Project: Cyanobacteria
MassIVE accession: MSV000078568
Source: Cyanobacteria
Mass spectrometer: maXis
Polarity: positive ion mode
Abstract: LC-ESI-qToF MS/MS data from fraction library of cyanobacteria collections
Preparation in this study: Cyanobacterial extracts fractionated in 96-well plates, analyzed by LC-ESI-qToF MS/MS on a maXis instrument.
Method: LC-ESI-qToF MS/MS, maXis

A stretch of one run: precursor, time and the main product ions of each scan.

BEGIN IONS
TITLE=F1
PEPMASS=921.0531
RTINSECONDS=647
441.299 100
442.299 51
508.574 32
226.950 31
443.298 22
483.350 16
314.915 15
494.570 15
502.511 13
460.886 13
END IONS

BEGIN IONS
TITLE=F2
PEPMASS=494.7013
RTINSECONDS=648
226.951 100
492.551 57
251.201 35
158.962 33
242.286 24
362.920 17
492.364 17
215.177 16
271.322 15
463.774 14
END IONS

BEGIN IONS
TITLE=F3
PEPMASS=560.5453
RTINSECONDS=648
558.563 100
289.092 28
447.217 28
243.940 27
435.181 27
418.143 26
452.945 26
220.929 25
529.880 25
218.114 25
END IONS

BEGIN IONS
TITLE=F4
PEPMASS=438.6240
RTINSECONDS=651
315.149 100
214.250 94
304.977 88
436.461 77
318.132 70
423.341 70
265.965 64
372.162 64
197.970 62
270.915 57
END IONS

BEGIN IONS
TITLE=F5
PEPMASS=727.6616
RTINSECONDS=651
226.951 100
311.253 66
184.886 65
249.914 56
685.434 54
309.240 53
724.652 53
490.869 47
431.924 46
466.493 44
END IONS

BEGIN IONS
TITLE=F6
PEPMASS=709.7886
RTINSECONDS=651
226.949 100
158.962 95
707.451 94
706.465 68
442.298 62
350.858 47
459.284 46
505.926 46
705.783 44
643.116 43
END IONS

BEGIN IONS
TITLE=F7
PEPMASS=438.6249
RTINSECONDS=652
158.968 100
331.184 94
199.004 92
214.255 92
300.963 91
322.133 89
227.156 87
358.807 83
436.496 81
399.691 72
END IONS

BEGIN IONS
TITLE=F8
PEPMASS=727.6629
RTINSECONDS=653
226.948 100
592.810 80
686.439 73
725.463 66
725.390 53
311.255 49
509.247 46
308.168 44
542.876 44
148.001 43
END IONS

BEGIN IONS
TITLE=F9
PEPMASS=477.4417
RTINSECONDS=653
256.260 100
441.293 68
256.301 66
228.229 65
441.260 57
230.107 48
475.800 41
122.094 40
387.235 40
475.291 39
END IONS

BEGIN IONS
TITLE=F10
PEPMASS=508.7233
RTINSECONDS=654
441.295 100
442.298 29
506.558 20
439.142 16
507.210 15
226.953 15
506.541 14
97.031 13
443.305 13
505.336 12
END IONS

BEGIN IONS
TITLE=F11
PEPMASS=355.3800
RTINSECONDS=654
187.058 100
168.995 90
123.039 83
285.812 83
353.274 79
353.352 77
150.981 75
219.025 71
353.116 67
END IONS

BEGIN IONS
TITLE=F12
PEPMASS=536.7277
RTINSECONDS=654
265.962 100
534.366 50
284.295 45
533.576 45
534.826 45
362.938 43
122.094 42
229.106 40
328.326 40
494.516 40
END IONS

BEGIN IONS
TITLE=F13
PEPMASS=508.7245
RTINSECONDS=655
441.298 100
270.316 41
506.566 36
166.093 35
442.298 29
306.901 28
256.298 27
226.952 24
506.521 23
505.319 20
END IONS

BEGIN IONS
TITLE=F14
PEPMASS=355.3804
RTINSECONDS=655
136.122 100
119.071 95
342.213 90
227.048 86
353.165 79
158.958 78
216.922 76
339.165 76
308.947 67
338.359 62
END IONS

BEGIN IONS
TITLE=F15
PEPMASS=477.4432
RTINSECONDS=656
284.300 100
256.299 99
228.233 72
475.323 72
256.262 61
270.310 58
366.979 56
441.683 52
459.303 52
345.242 50
END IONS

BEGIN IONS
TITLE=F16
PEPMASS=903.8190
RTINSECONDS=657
226.951 100
362.925 22
770.837 22
634.885 21
480.543 21
483.531 19
158.963 18
482.533 17
481.557 17
566.899 14
END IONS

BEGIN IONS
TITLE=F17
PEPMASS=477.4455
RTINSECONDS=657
256.263 100
242.286 91
85.085 89
396.430 89
243.941 78
475.267 76
280.244 74
377.299 69
303.237 68
133.088 66
END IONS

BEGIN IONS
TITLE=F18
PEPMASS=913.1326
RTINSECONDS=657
494.564 100
226.951 25
495.567 21
438.504 16
362.920 13
496.569 13
494.653 12
480.554 11
265.961 10
447.887 9
END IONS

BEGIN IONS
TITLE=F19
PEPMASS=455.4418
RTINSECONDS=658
175.013 100
453.283 74
452.518 64
453.203 64
419.748 59
226.252 49
453.249 45
373.371 44
226.951 39
320.292 39
END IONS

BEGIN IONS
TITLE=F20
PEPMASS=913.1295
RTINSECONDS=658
494.565 100
495.566 45
438.501 26
265.955 23
226.953 23
158.963 13
496.562 12
497.570 12
430.919 11
233.168 11
END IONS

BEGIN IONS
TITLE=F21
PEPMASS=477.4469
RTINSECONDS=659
441.301 100
242.281 83
228.239 73
256.294 70
228.269 69
227.956 48
417.363 48
275.102 45
434.344 45
99.046 43
END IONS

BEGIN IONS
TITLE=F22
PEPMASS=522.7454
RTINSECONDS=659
480.512 100
184.889 77
350.340 69
270.316 66
481.519 66
388.845 53
268.297 44
455.315 43
256.264 41
320.869 41
END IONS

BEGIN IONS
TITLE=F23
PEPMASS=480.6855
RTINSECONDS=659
441.298 100
442.300 51
228.229 42
256.297 30
254.279 24
256.261 24
478.312 20
242.286 16
293.167 16
228.263 14
END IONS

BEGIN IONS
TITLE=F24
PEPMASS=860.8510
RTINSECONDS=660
441.296 100
226.950 27
442.297 26
439.503 20
438.502 14
443.303 13
430.922 12
376.067 11
796.786 10
344.221 10
END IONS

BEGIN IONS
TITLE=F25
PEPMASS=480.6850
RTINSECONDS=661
441.299 100
256.260 92
442.301 68
254.284 21
256.301 18
284.297 18
242.293 14
299.986 14
284.326 14
271.323 13
END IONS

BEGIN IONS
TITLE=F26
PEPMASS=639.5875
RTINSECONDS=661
569.309 100
362.928 75
283.262 70
221.117 61
224.109 60
540.902 60
243.123 58
500.929 57
557.505 57
636.359 57
END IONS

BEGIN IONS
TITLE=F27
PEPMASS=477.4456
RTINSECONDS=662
256.259 100
475.108 71
475.290 65
475.335 63
441.291 57
228.226 56
463.282 52
459.267 49
474.349 48
127.151 47
END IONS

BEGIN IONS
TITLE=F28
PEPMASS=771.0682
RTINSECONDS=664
226.951 100
158.962 28
498.899 21
566.888 21
430.912 20
227.948 19
768.634 11
228.961 10
362.928 10
769.449 10
END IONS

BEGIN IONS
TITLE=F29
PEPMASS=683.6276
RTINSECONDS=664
226.952 100
300.993 90
158.960 81
155.074 79
200.957 76
613.335 76
251.120 71
122.097 70
589.799 70
607.775 70
END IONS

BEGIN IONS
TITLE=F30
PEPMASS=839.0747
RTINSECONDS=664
226.950 100
566.893 46
430.908 40
158.965 18
498.907 15
702.866 14
771.464 12
456.324 11
227.956 10
294.932 10
END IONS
